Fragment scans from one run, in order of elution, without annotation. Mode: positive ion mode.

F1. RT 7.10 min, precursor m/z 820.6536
m/z 762.5993 (999) / 820.6523 (167) / 184.0733 (122).

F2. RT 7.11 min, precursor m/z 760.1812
m/z 184.0733 (999) / 264.2699 (429) / 252.2673 (34).

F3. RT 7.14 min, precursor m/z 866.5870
m/z 866.5809 (999) / 784.5793 (890) / 725.5044 (184) / 601.5129 (62) / 579.5352 (59) / 810.5955 (53).

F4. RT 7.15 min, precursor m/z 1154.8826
m/z 764.6088 (999) / 763.5959 (713) / 762.6044 (398) / 784.5790 (349) / 785.5912 (246) / 1154.8854 (245) / 184.0699 (103) / 762.5733 (81) / 574.5071 (70) / 603.5586 (57) / 534.5177 (41) / 784.5312 (33) / 763.6270 (32) / 725.5186 (31).

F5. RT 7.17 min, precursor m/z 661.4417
m/z 661.4357 (999) / 605.3746 (242) / 549.3104 (144) / 493.2483 (64) / 437.1926 (40) / 381.1340 (14) / 575.1063 (14) / 493.2733 (11).

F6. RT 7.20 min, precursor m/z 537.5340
m/z 537.5291 (999) / 282.2775 (373) / 266.2725 (359) / 265.2744 (271) / 281.2919 (263) / 299.3038 (170) / 267.2756 (154) / 519.5184 (153) / 264.2690 (109) / 284.2776 (91) / 283.2955 (90) / 282.0528 (60) / 281.0503 (60) / 282.3018 (45) / 253.2749 (28).

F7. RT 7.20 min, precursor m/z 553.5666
m/z 535.5276 (999) / 265.2725 (551) / 264.2689 (515) / 517.5172 (158) / 283.2821 (80) / 282.2796 (74) / 252.2678 (53) / 253.2712 (51) / 505.5168 (42).

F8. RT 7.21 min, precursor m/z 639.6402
m/z 639.6395 (999) / 88.1133 (522) / 534.5225 (286) / 622.3098 (189) / 552.5327 (111) / 622.4177 (80) / 264.2685 (71) / 510.1841 (38) / 566.3493 (33) / 510.2874 (31) / 566.2458 (30) / 516.5167 (26) / 282.2772 (24) / 336.1880 (19) / 509.1838 (16).

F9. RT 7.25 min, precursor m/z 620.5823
m/z 620.5839 (999) / 239.1491 (250) / 534.5273 (116) / 133.0853 (62) / 230.2488 (57) / 552.5281 (42) / 264.2698 (38) / 538.3929 (32) / 421.3588 (24) / 89.0615 (23) / 177.1106 (23) / 579.3370 (20) / 555.2689 (17) / 618.5917 (13) / 537.2448 (12) / 195.1251 (10) / 543.2363 (9) / 516.5135 (8).

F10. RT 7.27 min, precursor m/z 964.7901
m/z 574.5154 (999) / 964.7928 (462) / 413.2664 (182).

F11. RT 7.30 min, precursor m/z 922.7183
m/z 515.4136 (999) / 532.4377 (789) / 329.2142 (222) / 391.2856 (88) / 922.7086 (72) / 143.0158 (70) / 758.4990 (52).

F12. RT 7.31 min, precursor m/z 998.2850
m/z 998.2903 (999) / 371.1040 (218) / 355.0717 (191) / 445.1201 (160) / 429.0877 (131) / 963.2495 (111) / 503.1098 (81) / 281.0508 (59) / 341.0195 (49) / 519.1470 (24) / 725.1661 (24) / 266.9963 (22) / 963.2907 (21) / 221.0885 (16) / 359.0324 (15) / 223.0641 (14) / 297.0798 (11) / 299.0644 (10).

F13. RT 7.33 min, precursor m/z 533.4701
m/z 516.4170 (999) / 143.0167 (305) / 330.2185 (271) / 329.2159 (173) / 144.0201 (83) / 115.0216 (35) / 55.0214 (35) / 161.0271 (33).

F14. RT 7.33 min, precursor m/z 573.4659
m/z 573.4669 (999) / 59.0636 (293) / 384.3168 (151) / 412.3538 (75) / 383.3130 (67) / 356.2870 (57) / 411.3501 (37) / 355.2878 (22).

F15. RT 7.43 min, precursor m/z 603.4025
m/z 88.1122 (999) / 521.3947 (402) / 279.1094 (272) / 89.1149 (154) / 223.0527 (122) / 415.2530 (111) / 521.3754 (93) / 414.2743 (83) / 141.0678 (64) / 213.0799 (59) / 377.2658 (53) / 355.2921 (51) / 271.1962 (45) / 217.1214 (40).

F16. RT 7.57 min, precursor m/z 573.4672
m/z 573.4730 (999) / 384.3189 (248) / 59.0628 (225) / 383.3148 (129) / 412.3495 (120) / 356.2839 (60) / 411.3434 (36) / 355.2787 (33) / 328.2596 (18) / 538.4806 (18) / 550.6345 (13) / 155.1449 (10) / 327.2643 (8).

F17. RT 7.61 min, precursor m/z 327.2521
m/z 327.2531 (999) / 127.1123 (111) / 57.0725 (84) / 266.9897 (79) / 152.0617 (47) / 215.0261 (46) / 224.9755 (43) / 233.0363 (30) / 251.0435 (28) / 153.0719 (23) / 98.9855 (20) / 168.0581 (18) / 228.0933 (15) / 109.1005 (14) / 310.2398 (13) / 137.0224 (13) / 250.9969 (12) / 227.0836 (11).

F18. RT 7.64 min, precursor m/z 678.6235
m/z 678.6272 (999) / 495.2661 (275) / 439.2065 (235) / 551.3407 (125) / 661.4493 (125) / 580.5336 (111) / 197.2244 (75) / 383.1428 (68) / 177.1179 (55) / 133.0892 (53) / 151.0934 (34) / 661.4773 (30) / 89.0591 (11) / 205.1455 (10).

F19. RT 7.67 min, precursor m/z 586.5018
m/z 586.4965 (999) / 88.1139 (323) / 425.3756 (277) / 327.2586 (194) / 551.5322 (189) / 569.4093 (128) / 59.0654 (108) / 584.5612 (97) / 127.1165 (45) / 313.2738 (24) / 57.0704 (10).

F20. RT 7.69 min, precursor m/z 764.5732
m/z 764.5725 (999) / 102.1289 (193) / 579.5334 (180) / 762.1162 (7).

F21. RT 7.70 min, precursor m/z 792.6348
m/z 792.6365 (999) / 607.5669 (290) / 184.0726 (107) / 129.1020 (103) / 686.4315 (94) / 87.0564 (37) / 185.0772 (35) / 130.1030 (32) / 705.4965 (31) / 311.2998 (29) / 186.0772 (16) / 711.7236 (16) / 775.5101 (14) / 685.4135 (11) / 670.6620 (11).

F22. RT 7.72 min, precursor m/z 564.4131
m/z 361.1869 (999) / 547.3745 (738) / 564.4095 (556) / 547.4007 (235) / 120.9769 (54) / 88.1140 (47) / 174.9841 (33).

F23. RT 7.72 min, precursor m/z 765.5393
m/z 580.5378 (999) / 102.1280 (599) / 579.5381 (142) / 103.1311 (124) / 327.2827 (46) / 663.4338 (30).

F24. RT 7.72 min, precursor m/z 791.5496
m/z 791.5473 (999) / 184.0711 (860) / 129.1023 (609) / 685.4479 (183) / 87.0569 (159) / 685.4213 (146).

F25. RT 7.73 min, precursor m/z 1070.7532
m/z 663.4512 (999) / 680.4780 (297) / 1070.7535 (104) / 607.3893 (71).

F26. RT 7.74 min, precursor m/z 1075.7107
m/z 1075.7053 (999) / 685.4357 (810) / 413.2662 (176) / 371.1021 (41) / 372.1074 (32) / 355.0651 (31) / 356.0728 (28).

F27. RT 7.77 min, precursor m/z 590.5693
m/z 590.5699 (999) / 195.1221 (230) / 133.0853 (46) / 200.2350 (41) / 89.0614 (28) / 177.1095 (21) / 391.3369 (21) / 573.3996 (18) / 151.0969 (17) / 377.3216 (13) / 377.3351 (13) / 391.3560 (12) / 291.2491 (10) / 59.0660 (8).

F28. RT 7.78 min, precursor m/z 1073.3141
m/z 1073.3054 (999) / 371.0981 (135) / 429.0889 (129) / 355.0728 (88) / 445.1279 (69) / 504.1002 (62) / 446.1196 (55) / 664.4612 (53) / 1038.2788 (50) / 1013.1979 (30) / 281.0547 (26) / 951.1819 (22) / 520.1286 (22) / 503.1204 (21) / 860.1600 (21) / 833.2410 (20) / 356.0631 (20) / 665.4529 (18).

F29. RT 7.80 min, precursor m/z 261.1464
m/z 98.9756 (999) / 99.9800 (352) / 141.0069 (313) / 160.0000 (270) / 158.9943 (243) / 140.0031 (235) / 178.0114 (217) / 160.0372 (180) / 159.0462 (154) / 177.0081 (108) / 99.0067 (81) / 200.0577 (57) / 244.2046 (32).

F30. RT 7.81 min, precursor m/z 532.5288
m/z 515.4120 (999) / 532.5293 (418) / 329.2134 (392) / 143.0156 (300) / 151.0953 (201) / 371.2415 (63) / 161.0256 (48) / 347.2219 (47) / 115.0217 (33).

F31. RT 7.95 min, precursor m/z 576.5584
m/z 576.5613 (999) / 59.0627 (503) / 559.4373 (335) / 559.3655 (251) / 494.3510 (236) / 185.1681 (193) / 133.0840 (184) / 516.5103 (161) / 496.4312 (158) / 89.0658 (67) / 88.1133 (66).

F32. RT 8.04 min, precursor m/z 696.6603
m/z 581.5407 (999) / 696.6595 (403) / 579.5400 (162) / 88.1139 (96) / 679.4333 (86) / 534.5034 (38).

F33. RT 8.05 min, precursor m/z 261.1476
m/z 98.9756 (999) / 158.9949 (397) / 141.0019 (254) / 99.9787 (222) / 160.0002 (204) / 201.0577 (145) / 159.0301 (119) / 116.9842 (92) / 160.0199 (87) / 140.0028 (81) / 201.0219 (73) / 178.0068 (68) / 157.0531 (64) / 219.0552 (51) / 178.0492 (46) / 99.9713 (34) / 160.0383 (32).

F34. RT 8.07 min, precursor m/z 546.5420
m/z 546.5438 (999) / 151.0963 (450) / 357.2881 (274) / 356.2916 (212) / 384.3200 (203) / 385.3227 (193) / 355.2824 (111) / 427.3086 (88) / 89.0617 (50) / 347.3319 (40) / 127.1105 (38) / 347.3162 (36) / 383.3175 (33) / 155.1426 (32) / 128.1173 (29) / 385.3608 (25) / 133.0842 (25) / 329.2572 (23).

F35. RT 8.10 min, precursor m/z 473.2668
m/z 473.2603 (999) / 413.2648 (539) / 59.0619 (237) / 456.2498 (153) / 301.1384 (150) / 281.0518 (103) / 59.0686 (96) / 414.2673 (83) / 350.9243 (76) / 412.8939 (62) / 216.9552 (60) / 370.9696 (59) / 325.1553 (55) / 296.2115 (53) / 83.0608 (46) / 368.8483 (39) / 369.0353 (39) / 350.8741 (38).

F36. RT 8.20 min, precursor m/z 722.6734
m/z 722.6710 (999) / 705.4841 (342) / 607.5660 (272) / 552.5412 (216) / 534.5237 (179) / 59.0621 (177) / 102.1285 (151) / 315.1267 (98) / 264.2720 (90) / 705.6653 (88) / 581.5419 (80) / 171.1479 (77) / 291.2299 (75) / 291.2540 (75) / 149.0565 (67) / 391.2935 (65) / 687.6786 (58) / 88.1154 (52).

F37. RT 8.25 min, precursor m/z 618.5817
m/z 88.1134 (999) / 618.5773 (639) / 88.0776 (51).

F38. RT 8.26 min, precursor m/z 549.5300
m/z 476.4176 (999) / 420.3564 (815) / 149.0601 (389) / 419.3508 (316) / 167.0709 (211) / 107.0499 (171) / 532.4794 (164) / 475.4123 (159) / 150.0631 (140) / 168.0733 (73) / 163.1114 (55) / 108.0535 (47).

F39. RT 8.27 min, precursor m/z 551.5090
m/z 478.4234 (999) / 551.5109 (928) / 421.3565 (481) / 477.4216 (440) / 422.3535 (338) / 149.0589 (298) / 150.0617 (209) / 151.0639 (189) / 107.0490 (163) / 168.0712 (140) / 477.5106 (130) / 422.3715 (122) / 477.4536 (100) / 108.0540 (86) / 163.1114 (82) / 534.4930 (74) / 167.0711 (69) / 477.4829 (60).

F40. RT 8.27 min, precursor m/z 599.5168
m/z 69.0471 (999) / 493.3392 (315) / 568.4670 (271) / 569.4687 (226) / 511.3836 (193) / 209.2010 (82) / 243.1434 (74) / 569.4417 (68) / 538.9506 (66) / 59.0642 (65) / 129.0997 (65).

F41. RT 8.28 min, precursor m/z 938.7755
m/z 391.2850 (999) / 548.5037 (564) / 475.4146 (349) / 938.7820 (247) / 419.3541 (209) / 149.0233 (114) / 531.4812 (98) / 279.1602 (63) / 408.3116 (55) / 261.1455 (44).

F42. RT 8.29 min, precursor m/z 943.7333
m/z 413.2665 (999) / 943.7361 (569) / 553.4565 (341).

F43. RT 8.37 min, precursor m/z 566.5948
m/z 566.6000 (999) / 59.0625 (370) / 549.5576 (283) / 549.5339 (91) / 548.5517 (91) / 265.2729 (56) / 531.5642 (50) / 531.5190 (45) / 102.1278 (43) / 88.1146 (41) / 520.5502 (39) / 489.5030 (38) / 391.2808 (34) / 149.0219 (32) / 564.7594 (31) / 311.2946 (30) / 549.3965 (30) / 549.4670 (30).

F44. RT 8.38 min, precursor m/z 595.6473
m/z 595.6462 (999) / 88.1128 (895) / 578.4818 (534) / 578.5875 (87) / 535.2639 (72) / 560.5429 (61) / 518.4625 (59) / 462.3994 (56) / 535.2067 (48) / 205.1687 (44) / 339.3379 (38) / 578.6659 (37) / 59.0642 (30).

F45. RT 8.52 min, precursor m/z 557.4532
m/z 59.0635 (999) / 167.1526 (182) / 413.2533 (179) / 413.2648 (179) / 167.0780 (119) / 332.8951 (64) / 536.6361 (41) / 479.2605 (38).

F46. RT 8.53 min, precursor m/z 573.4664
m/z 384.3213 (999) / 383.3142 (428) / 412.3526 (367) / 59.0630 (321) / 355.2865 (186) / 411.3482 (171) / 356.2918 (131) / 155.1421 (86) / 102.1280 (71) / 328.2572 (40) / 327.2437 (38) / 356.2720 (34) / 183.1956 (31) / 556.4037 (31).

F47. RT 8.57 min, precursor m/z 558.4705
m/z 88.1122 (999) / 355.2859 (314) / 397.3007 (306) / 59.0638 (285) / 327.2473 (139) / 210.7989 (112) / 369.2704 (98) / 151.0947 (63) / 541.3965 (60).

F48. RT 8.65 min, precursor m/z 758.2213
m/z 758.2202 (999) / 281.0509 (127) / 503.1067 (127) / 429.0877 (87) / 341.0185 (66) / 415.0360 (55) / 355.0714 (53) / 221.0840 (29) / 299.0622 (23) / 147.0659 (12) / 326.9662 (10) / 207.0325 (9) / 359.0298 (9) / 295.1034 (8) / 149.0443 (8) / 266.9987 (6).

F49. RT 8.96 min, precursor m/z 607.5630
m/z 607.5633 (999) / 217.1026 (160) / 590.5925 (41) / 549.3926 (31) / 510.4294 (25) / 527.4224 (24) / 521.3621 (19) / 59.0617 (15) / 267.2632 (14) / 551.3163 (9) / 133.0881 (8) / 88.1142 (7) / 565.4683 (6) / 520.5561 (6) / 521.2164 (6) / 83.0878 (6) / 216.0793 (5) / 95.0919 (5).

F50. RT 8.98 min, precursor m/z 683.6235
m/z 264.2679 (999) / 623.3102 (993) / 666.4556 (887) / 59.0630 (537) / 384.3188 (472) / 265.2721 (451) / 517.5196 (439) / 293.2083 (392) / 648.6533 (384) / 563.2806 (329) / 665.6571 (326) / 579.5378 (319) / 383.3145 (319) / 666.5462 (280) / 578.5239 (261) / 466.4060 (260) / 252.2710 (249) / 577.4470 (232).

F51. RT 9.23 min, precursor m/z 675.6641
m/z 640.6276 (999) / 360.3526 (379) / 675.6657 (101) / 658.6392 (31).

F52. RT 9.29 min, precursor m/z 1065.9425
m/z 391.2847 (999) / 640.6274 (713) / 675.6633 (270) / 1065.9404 (213) / 149.0232 (98) / 279.1584 (60) / 658.6380 (42) / 360.3521 (40) / 408.3111 (35) / 261.1482 (34).

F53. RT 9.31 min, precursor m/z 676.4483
m/z 641.6312 (999) / 640.6279 (232) / 360.3526 (131) / 361.3563 (101).

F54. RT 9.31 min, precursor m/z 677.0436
m/z 641.6302 (999) / 361.3568 (170) / 360.3529 (151) / 659.6420 (36).

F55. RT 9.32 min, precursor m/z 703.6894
m/z 703.6940 (999) / 344.2642 (47) / 59.0668 (36) / 679.5968 (17) / 343.2655 (15) / 362.3579 (12) / 360.3458 (12) / 149.0231 (12) / 313.3214 (6).

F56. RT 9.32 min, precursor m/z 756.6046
m/z 756.6057 (999) / 696.5848 (505) / 337.2431 (194) / 355.2531 (89) / 714.6021 (27) / 397.2946 (21) / 636.5474 (21) / 416.3184 (18).

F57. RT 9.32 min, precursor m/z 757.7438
m/z 697.5868 (999) / 757.7367 (474) / 337.2436 (257) / 338.2455 (217) / 100.1129 (161) / 355.2508 (89) / 696.5867 (62) / 356.2535 (49) / 715.6036 (45) / 397.2928 (35) / 416.3091 (34) / 398.2897 (33).

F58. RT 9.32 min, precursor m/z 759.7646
m/z 759.7565 (999) / 102.1288 (999) / 337.2417 (119) / 696.5663 (56) / 697.5835 (55) / 100.1131 (34) / 699.5838 (32) / 699.6087 (32).

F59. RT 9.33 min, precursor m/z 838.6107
m/z 778.5889 (999) / 838.6146 (527) / 680.6207 (103) / 419.2456 (96) / 761.5054 (66) / 773.5349 (56) / 791.5532 (45).

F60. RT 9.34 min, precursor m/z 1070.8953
m/z 680.6191 (999) / 413.2658 (887) / 1070.8931 (863) / 663.4479 (36).

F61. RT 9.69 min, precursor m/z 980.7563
m/z 963.7257 (999) / 980.7527 (242) / 655.4908 (119) / 291.2316 (74).

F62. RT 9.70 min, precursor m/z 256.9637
m/z 256.9632 (999) / 98.9764 (412) / 214.9495 (380) / 131.9703 (217) / 172.9422 (186) / 155.9744 (177) / 216.0057 (139) / 198.9525 (133) / 111.9875 (125) / 240.1570 (110) / 114.9567 (101) / 172.9590 (93) / 132.9571 (54) / 154.9359 (44) / 112.9252 (25).

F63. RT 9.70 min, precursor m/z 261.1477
m/z 98.9756 (999) / 158.9981 (303) / 140.0007 (275) / 99.9793 (271) / 141.0054 (266) / 159.9989 (230) / 159.0315 (220) / 160.0328 (173) / 201.0257 (115) / 201.0656 (111) / 220.0185 (81) / 124.0259 (62) / 158.0078 (60) / 200.0235 (59) / 116.9863 (59) / 159.9708 (53) / 178.0084 (52) / 205.1236 (48).

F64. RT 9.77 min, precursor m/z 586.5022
m/z 586.4995 (999) / 88.1130 (664) / 425.3589 (97) / 569.4310 (61) / 551.5008 (59) / 413.2581 (53) / 59.0633 (48) / 397.2938 (42) / 313.2814 (41) / 327.2583 (34) / 499.0058 (34) / 327.2446 (33) / 413.2726 (33) / 569.4072 (29) / 527.3378 (28) / 383.3041 (25) / 425.3245 (25).

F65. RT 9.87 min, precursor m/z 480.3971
m/z 88.1127 (999) / 480.3946 (594) / 89.1161 (438) / 281.0522 (47) / 90.1192 (32).

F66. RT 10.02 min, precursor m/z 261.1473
m/z 98.9753 (999) / 99.9793 (321) / 141.0031 (195) / 159.0308 (179) / 140.0016 (173) / 159.9987 (173) / 158.9948 (151) / 160.0323 (117) / 201.0245 (111) / 220.0211 (106) / 160.0398 (87) / 142.0330 (83) / 116.9862 (79) / 200.0602 (75) / 177.0111 (72) / 201.0635 (68) / 220.0563 (66) / 178.0070 (65).

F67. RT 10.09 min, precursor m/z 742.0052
m/z 742.0085 (999) / 577.8513 (264) / 659.9302 (127) / 706.6761 (11) / 576.8400 (10) / 524.4771 (8).

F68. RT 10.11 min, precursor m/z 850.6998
m/z 850.6948 (999) / 815.6584 (883) / 833.6716 (391) / 817.6376 (363) / 799.6270 (345) / 547.3474 (170) / 295.0659 (107) / 803.6194 (85) / 565.3611 (72) / 785.6057 (67) / 563.3454 (53) / 787.5977 (40) / 533.3270 (36) / 551.3411 (29).

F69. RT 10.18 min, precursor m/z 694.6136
m/z 579.5327 (999) / 694.6119 (851) / 677.5867 (233) / 457.3668 (109) / 485.3985 (47) / 417.3375 (46) / 153.0906 (44) / 471.3828 (39) / 219.1376 (36) / 191.1782 (36) / 265.2522 (34).

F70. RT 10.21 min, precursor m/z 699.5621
m/z 699.5642 (999) / 601.5161 (279) / 579.5326 (199) / 697.2365 (15) / 639.2785 (13) / 697.3483 (10) / 639.1707 (10).

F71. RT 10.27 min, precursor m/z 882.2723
m/z 882.2688 (999) / 578.8163 (198) / 577.8109 (153) / 579.8259 (98) / 610.8720 (88) / 609.8687 (73) / 580.8287 (72) / 611.8744 (62) / 581.8398 (36) / 612.8886 (31) / 576.8011 (21) / 613.8951 (13) / 579.7908 (7).

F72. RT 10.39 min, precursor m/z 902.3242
m/z 902.3227 (999) / 597.8624 (494) / 613.8898 (251) / 598.8667 (37) / 596.8573 (36) / 614.8936 (18) / 612.8845 (17).

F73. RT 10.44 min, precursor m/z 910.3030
m/z 910.3007 (999) / 606.8445 (184) / 607.8506 (183) / 608.8599 (143) / 605.8392 (141) / 609.8666 (119) / 610.8742 (96) / 611.8786 (68) / 612.8864 (36) / 613.8911 (14) / 604.8352 (11).

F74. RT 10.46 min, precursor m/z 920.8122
m/z 615.8975 (999) / 614.8940 (813) / 613.8912 (296) / 616.9011 (49).

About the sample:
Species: Homo sapiens
Method: positive mode
Material: vitreous body
Clinical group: proliferative diabetic retinopathy
Project: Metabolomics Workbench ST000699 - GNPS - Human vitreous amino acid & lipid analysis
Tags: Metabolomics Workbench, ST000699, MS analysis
